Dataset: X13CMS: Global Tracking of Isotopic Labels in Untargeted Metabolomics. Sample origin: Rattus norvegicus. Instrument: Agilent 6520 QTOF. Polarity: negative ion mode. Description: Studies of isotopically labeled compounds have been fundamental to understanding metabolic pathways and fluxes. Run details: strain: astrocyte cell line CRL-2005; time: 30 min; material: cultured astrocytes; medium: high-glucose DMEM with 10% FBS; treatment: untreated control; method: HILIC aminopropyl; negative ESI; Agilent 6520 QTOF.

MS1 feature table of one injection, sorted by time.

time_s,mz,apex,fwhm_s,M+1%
140,117.018,3.1e3,15,-
140,225.072,3.5e3,16,-
140,263.051,3.0e3,14,-
140,433.140,2.9e3,24,-
141,763.540,3.0e3,27,-
141,235.177,2.5e3,40,-
142,219.029,3.1e3,30,-
142,211.129,2.6e3,17,-
144,568.351,7.2e3,9,41
145,298.132,8.4e3,8,-
145,337.201,6.2e3,28,-
145,381.231,5.4e3,34,-
145,119.066,4.6e3,8,-
145,566.340,4.5e3,10,41
145,720.406,3.5e3,16,47
145,226.176,3.1e3,21,-
145,435.251,3.1e3,9,-
145,588.313,2.7e3,9,-
145,333.108,2.7e3,7,-
145,462.960,2.4e3,20,-
146,221.054,3.8e3,38,-
146,357.143,3.6e3,16,-
146,195.044,3.3e3,18,-
146,538.305,2.4e3,14,-
147,356.046,3.5e3,14,-
147,649.119,3.2e3,16,-
147,344.135,2.4e3,17,-
148,296.082,9.0e3,22,-
148,323.188,4.9e3,18,-
148,519.258,3.5e3,22,-
148,299.115,2.9e3,14,-
148,794.527,2.8e3,7,-
148,411.236,2.7e3,13,-
149,343.137,8.6e3,17,-
149,367.218,4.7e3,24,-
149,330.988,2.4e3,26,-
150,342.085,9.2e3,16,-
150,288.085,2.9e3,11,-
150,338.236,2.8e3,10,-
150,334.138,2.8e3,21,-
151,283.089,5.2e3,13,-
151,373.113,4.2e3,23,-
151,276.094,2.8e3,21,-
151,261.060,2.6e3,12,-
152,353.202,1.1e4,18,19
152,397.222,4.8e3,21,-
152,475.232,4.4e3,20,-
152,351.095,3.0e3,11,-
152,142.985,2.4e3,19,-
153,195.048,3.3e3,18,-
153,450.258,3.1e3,32,-
153,441.249,3.0e3,21,-
153,746.503,2.8e3,17,-
153,581.291,2.8e3,5,-
153,794.538,2.6e3,25,-
154,431.208,5.4e3,19,32
154,309.171,1.0e4,18,19
154,279.159,9.4e3,18,-
154,277.058,9.2e3,22,16
154,304.078,5.5e3,25,-
154,387.181,3.2e3,16,-
154,231.079,3.1e3,19,-
154,122.974,3.0e3,16,-
155,540.308,1.1e4,4,-
155,225.064,5.1e3,11,-
155,344.981,3.7e3,57,-
155,251.097,3.5e3,20,-
155,777.524,3.3e3,8,-
155,830.576,3.0e3,22,54
155,465.287,2.6e3,30,-
155,459.203,2.6e3,23,-
155,295.160,2.4e3,6,-
156,804.563,4.9e3,22,49
156,802.549,3.5e3,17,58
156,301.234,3.1e3,22,-
157,274.062,3.5e3,97,-
159,181.058,2.7e3,39,-
160,356.101,5.4e3,24,-
160,283.098,3.2e3,20,-
160,239.072,2.9e3,27,-
161,554.338,1.1e4,50,-
161,357.149,3.9e3,28,-
161,116.960,2.9e3,117,-
161,253.073,2.6e3,9,-
163,301.101,5.9e3,22,-
163,136.989,3.2e3,86,-
164,247.053,5.9e3,114,-
164,580.352,3.6e3,43,-
165,555.341,3.8e3,51,-
165,225.079,3.7e3,32,-
165,221.061,2.9e3,98,-
165,842.566,2.9e3,28,-
166,582.366,6.6e3,45,-
166,567.272,2.4e3,27,-
167,790.548,8.0e3,33,-
167,264.097,2.6e3,31,-
167,325.069,2.5e3,20,-
168,134.972,6.4e3,73,-
169,844.592,5.9e3,32,-
170,818.574,1.1e4,30,-
